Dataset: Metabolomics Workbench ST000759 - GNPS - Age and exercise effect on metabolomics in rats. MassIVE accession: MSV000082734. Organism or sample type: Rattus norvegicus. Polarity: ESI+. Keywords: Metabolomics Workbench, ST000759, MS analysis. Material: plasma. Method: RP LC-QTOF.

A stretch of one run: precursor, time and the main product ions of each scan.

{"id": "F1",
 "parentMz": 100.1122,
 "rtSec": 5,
 "peaks": {"53.0395": 4,"55.0549": 100,"83.0831": 79,"100.1085": 92}}

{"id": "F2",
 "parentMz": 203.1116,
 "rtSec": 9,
 "peaks": {"82.9948": 95,"101.0046": 76,"101.9455": 5,"102.0884": 6,"110.9991": 4,"128.9494": 9,"143.0142": 12,"143.0484": 100,"186.1033": 4}}

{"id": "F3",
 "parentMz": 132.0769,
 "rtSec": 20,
 "peaks": {"58.0641": 3,"86.0578": 4,"86.0941": 34,"87.0531": 8,"90.0518": 100,"114.0616": 4,"115.0459": 3}}

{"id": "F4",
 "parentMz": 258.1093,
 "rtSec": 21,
 "peaks": {"60.0832": 5,"86.0994": 9,"93.9442": 36,"104.1086": 51,"114.8946": 2,"124.9987": 17,"128.0239": 5,"135.0076": 7,"138.0494": 3,"140.0673": 12,"144.0975": 5,"158.0271": 3,"166.0622": 2,"176.0087": 43,"176.0420": 11,"176.0655": 77,"181.0758": 3,"184.0736": 6,"184.0896": 3,"200.0714": 4,"240.0910": 3,"240.1555": 5,"258.1085": 100}}

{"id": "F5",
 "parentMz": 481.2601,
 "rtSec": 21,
 "peaks": {"136.9402": 24,"150.9765": 1,"152.9755": 2,"202.9697": 2,"218.9431": 19,"234.9186": 5,"235.0412": 1,"284.9733": 2,"300.9465": 16,"314.9790": 1,"316.9190": 19,"316.9818": 3,"339.0086": 1,"382.9506": 3,"398.9236": 4,"479.7590": 1,"481.2611": 100}}

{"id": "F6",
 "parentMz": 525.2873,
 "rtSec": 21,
 "peaks": {"112.8962": 2,"114.8933": 10,"136.9409": 3,"150.9776": 2,"166.9500": 2,"202.9689": 2,"218.9440": 1,"262.9247": 7,"268.8278": 1,"278.8985": 14,"278.9511": 1,"278.9640": 2,"284.9711": 4,"292.8751": 2,"300.9512": 4,"302.9475": 2,"360.8979": 3,"360.9596": 11,"382.9458": 2,"383.0458": 1,"426.7726": 2,"426.9320": 4,"442.9065": 13,"453.9573": 1,"465.1026": 1,"465.1801": 2,"523.5813": 1,"525.2843": 100}}

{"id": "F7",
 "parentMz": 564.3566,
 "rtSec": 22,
 "peaks": {"112.8962": 15,"114.8920": 9,"136.9410": 52,"137.9417": 10,"202.9696": 13,"218.9437": 26,"219.9426": 15,"268.8341": 13,"276.9019": 9,"284.9747": 14,"300.9477": 44,"301.9488": 33,"316.9181": 16,"317.9181": 11,"383.9547": 22,"398.9192": 10,"399.9218": 11,"432.9826": 7,"464.9524": 12,"465.9595": 48,"466.1409": 7,"480.9357": 11,"481.9272": 30,"482.1369": 10,"504.1128": 8,"504.2292": 8,"547.3281": 18,"564.3568": 100}}

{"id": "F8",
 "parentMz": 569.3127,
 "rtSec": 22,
 "peaks": {"112.8950": 32,"136.9404": 23,"166.9519": 64,"241.0182": 24,"276.9013": 27,"292.8752": 34,"294.8741": 22,"306.9044": 26,"306.9188": 41,"307.0116": 100,"323.0244": 20,"330.9565": 42,"345.0059": 19,"389.0146": 35,"389.1534": 34,"404.8837": 18,"405.0232": 21,"405.0617": 19,"470.9182": 64,"471.0177": 55,"486.8862": 36,"486.9985": 47,"487.0396": 18,"487.1353": 26,"495.2945": 20,"509.0956": 46,"509.1554": 18,"511.2618": 32}}

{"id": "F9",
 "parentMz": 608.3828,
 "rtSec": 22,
 "peaks": {"112.8963": 14,"114.8930": 9,"136.9409": 12,"202.9681": 5,"218.9369": 6,"234.9180": 6,"264.0536": 9,"276.8996": 15,"284.9677": 7,"292.8759": 25,"294.8749": 11,"300.9469": 11,"316.9145": 7,"316.9281": 9,"384.0754": 7,"428.7587": 6,"509.9686": 8,"510.1120": 8,"510.1359": 7,"510.2518": 49,"526.1215": 7,"526.1667": 7,"526.2311": 40,"548.0927": 7,"562.9271": 10,"570.8256": 5,"591.3629": 17,"608.3800": 100}}

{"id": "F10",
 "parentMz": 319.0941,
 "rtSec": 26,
 "peaks": {"94.9296": 3,"136.9407": 7,"138.9387": 13,"138.9951": 1,"160.9013": 1,"176.8681": 1,"192.9025": 1,"218.9416": 4,"220.9400": 7,"221.0363": 1,"233.0399": 2,"236.9131": 5,"236.9544": 1,"237.0185": 1,"237.1393": 1,"256.9510": 1,"258.9780": 1,"274.9063": 6,"319.0931": 100}}

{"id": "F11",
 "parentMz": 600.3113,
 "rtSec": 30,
 "peaks": {"89.0591": 11,"133.0858": 15,"169.1958": 3,"177.1067": 4,"177.1180": 4,"185.1704": 6,"186.1556": 11,"186.1693": 10,"214.0978": 4,"214.1432": 100,"214.1753": 6,"285.1211": 23,"299.1359": 7,"300.1421": 4,"302.1518": 13,"371.2423": 5,"409.1631": 27,"415.2085": 8,"415.2525": 82,"437.1957": 9,"540.1663": 6,"564.3210": 6,"565.2590": 16,"582.2328": 8,"583.4459": 18}}

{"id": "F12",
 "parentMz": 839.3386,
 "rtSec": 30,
 "peaks": {"425.1360": 33,"453.1667": 100,"839.3373": 12}}

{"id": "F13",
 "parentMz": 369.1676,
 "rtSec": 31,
 "peaks": {"77.0433": 15,"96.9210": 4,"105.0728": 100,"121.0648": 18,"133.0687": 19,"144.9228": 5,"165.0959": 16,"211.0663": 6,"279.0096": 21,"308.9564": 29,"309.1239": 22,"323.0029": 37,"334.1057": 15,"334.1573": 15,"334.1998": 23,"352.1650": 31}}

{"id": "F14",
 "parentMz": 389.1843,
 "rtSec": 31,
 "peaks": {"79.0556": 2,"94.0831": 1,"105.0719": 27,"106.0739": 16,"107.0763": 6,"111.0462": 2,"121.0630": 4,"122.0668": 4,"129.0423": 1,"201.0474": 4,"209.0816": 3,"219.1416": 2,"268.1274": 1,"269.0989": 2,"269.1089": 1,"269.1234": 3,"283.1039": 3,"307.1792": 4,"329.0139": 1,"329.0926": 4,"329.1438": 1,"344.9743": 2,"344.9948": 1,"354.2021": 2,"371.0964": 2,"371.1845": 2,"371.2120": 2,"389.1837": 100}}

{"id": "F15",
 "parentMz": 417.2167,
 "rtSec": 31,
 "peaks": {"91.0550": 1,"119.0853": 47,"120.0888": 39,"121.0920": 8,"135.0807": 2,"136.0820": 2,"282.1394": 1,"417.2158": 100}}

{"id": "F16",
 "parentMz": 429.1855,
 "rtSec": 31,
 "peaks": {"88.1110": 15,"101.1172": 8,"119.0876": 25,"133.0635": 33,"147.0673": 13,"295.1136": 14,"327.0768": 20,"368.9852": 10,"369.0060": 100,"383.3427": 16,"412.1718": 33,"412.2855": 5}}

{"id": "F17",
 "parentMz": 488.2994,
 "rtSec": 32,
 "peaks": {"74.0986": 16,"100.1137": 1,"101.1162": 1,"102.1291": 15,"119.0877": 1,"135.0822": 1,"281.1396": 1,"389.1775": 1,"415.2126": 3,"428.0289": 1,"435.2512": 1,"471.3135": 1,"488.2987": 100}}

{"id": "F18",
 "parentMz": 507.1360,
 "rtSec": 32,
 "peaks": {"425.1375": 100,"507.1364": 13}}

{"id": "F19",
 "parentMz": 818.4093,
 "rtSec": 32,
 "peaks": {"119.0855": 11,"135.0805": 3,"281.1371": 6,"387.1794": 25,"404.2064": 16,"415.2108": 100,"432.2379": 51,"818.4088": 28}}

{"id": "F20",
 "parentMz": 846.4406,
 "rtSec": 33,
 "peaks": {"119.0859": 16,"135.0806": 6,"281.1381": 11,"295.1169": 3,"397.2012": 4,"415.2095": 100,"432.2357": 49,"846.4366": 21}}

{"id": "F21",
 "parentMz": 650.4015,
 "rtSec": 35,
 "peaks": {"119.0854": 3,"135.0827": 2,"219.1750": 50,"236.1309": 5,"236.1687": 2,"387.1748": 2,"404.1969": 2,"415.2121": 16,"432.2254": 2,"437.1950": 6,"438.1953": 4,"454.1639": 6,"650.4030": 100}}

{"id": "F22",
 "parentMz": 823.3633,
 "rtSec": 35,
 "peaks": {"409.1620": 22,"437.1932": 100,"823.3661": 27}}

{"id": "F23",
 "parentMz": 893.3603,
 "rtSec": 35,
 "peaks": {"437.1925": 10,"453.1675": 100,"454.1767": 5,"478.1687": 6,"479.1633": 86,"479.2117": 3,"893.3605": 44}}

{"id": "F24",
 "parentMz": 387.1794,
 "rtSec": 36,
 "peaks": {"93.0704": 4,"105.0714": 90,"119.0501": 3,"121.0660": 14,"129.0563": 3,"175.0167": 8,"267.1253": 5,"281.1025": 3,"331.1327": 21,"369.1771": 3,"387.1839": 100}}

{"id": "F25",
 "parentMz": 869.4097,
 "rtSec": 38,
 "peaks": {"453.1668": 44,"454.1703": 64,"455.1677": 100}}

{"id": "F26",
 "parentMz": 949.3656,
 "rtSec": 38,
 "peaks": {"453.1674": 100,"475.1456": 3,"535.1678": 35,"867.3765": 6,"889.3420": 16,"949.3721": 40}}

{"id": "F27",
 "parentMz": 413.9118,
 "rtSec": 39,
 "peaks": {"88.1124": 61,"100.1100": 10,"119.0879": 67,"129.0539": 9,"130.0583": 17,"133.0650": 100,"133.0792": 17,"134.0691": 31,"151.0716": 10,"199.1127": 28,"263.1231": 73,"280.1299": 17,"354.1117": 19,"397.1983": 20}}

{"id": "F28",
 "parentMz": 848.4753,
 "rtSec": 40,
 "peaks": {"119.0859": 17,"120.0889": 7,"135.0804": 5,"281.1375": 6,"282.1402": 5,"415.2104": 70,"416.2145": 100,"417.2170": 67,"432.2368": 34,"433.2406": 49,"434.2433": 34}}

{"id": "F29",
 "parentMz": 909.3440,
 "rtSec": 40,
 "peaks": {"437.1915": 88,"453.1680": 9,"495.1539": 100,"873.3624": 9,"909.3514": 64}}

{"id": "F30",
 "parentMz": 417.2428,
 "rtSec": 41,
 "peaks": {"119.0860": 100,"120.0894": 64,"121.0926": 18,"133.0671": 3,"135.0803": 9,"136.0842": 7,"137.0872": 3,"283.1433": 4,"399.2070": 3}}
